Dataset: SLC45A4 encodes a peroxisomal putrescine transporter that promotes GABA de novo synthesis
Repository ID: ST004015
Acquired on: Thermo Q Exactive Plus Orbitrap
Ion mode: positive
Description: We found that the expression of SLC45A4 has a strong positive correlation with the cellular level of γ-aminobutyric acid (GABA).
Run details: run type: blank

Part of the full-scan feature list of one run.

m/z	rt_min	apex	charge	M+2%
173.128	3.81	3.4e4	-	-
88.051	3.82	3.8e4	-	-
130.123	3.82	3.6e4	-	-
218.154	3.82	3.0e4	-	-
202.019	3.83	3.6e4	-	-
207.993	3.83	6.5e4	-	-
201.002	3.83	5.7e4	-	-
162.969	3.83	4.1e4	-	-
366.013	3.83	3.7e4	-	-
263.031	3.83	3.7e4	-	-
115.076	3.84	4.1e4	-	-
241.016	3.84	4.0e4	-	-
420.278	3.84	3.8e4	-	-
141.102	3.84	3.7e4	-	-
98.060	3.84	3.5e4	-	-
209.078	3.84	6.3e4	-	-
380.336	3.84	3.6e4	-	-
301.949	3.84	3.2e4	-	-
344.227	3.85	4.0e4	-	-
172.170	3.85	3.0e4	-	-
159.149	3.85	4.3e4	-	-
426.021	3.85	3.6e4	-	-
198.055	3.85	3.5e4	-	-
202.027	3.85	3.4e4	-	-
318.191	3.85	3.4e4	-	-
274.273	3.85	3.3e4	-	-
211.012	3.85	3.2e4	-	-
496.956	3.85	3.0e4	-	-
99.056	3.86	3.0e4	-	-
264.180	3.87	3.9e4	-	-
243.083	3.87	3.8e4	-	-
160.133	3.87	3.4e4	-	-
109.076	3.87	3.3e4	-	-
210.133	3.87	3.0e4	-	-
306.300	3.87	3.6e4	-	-
309.282	3.88	4.4e4	-	-
197.128	3.88	3.8e4	-	-
355.981	3.88	3.4e4	-	-
165.091	3.88	3.3e4	-	-
200.164	3.88	3.2e4	-	-
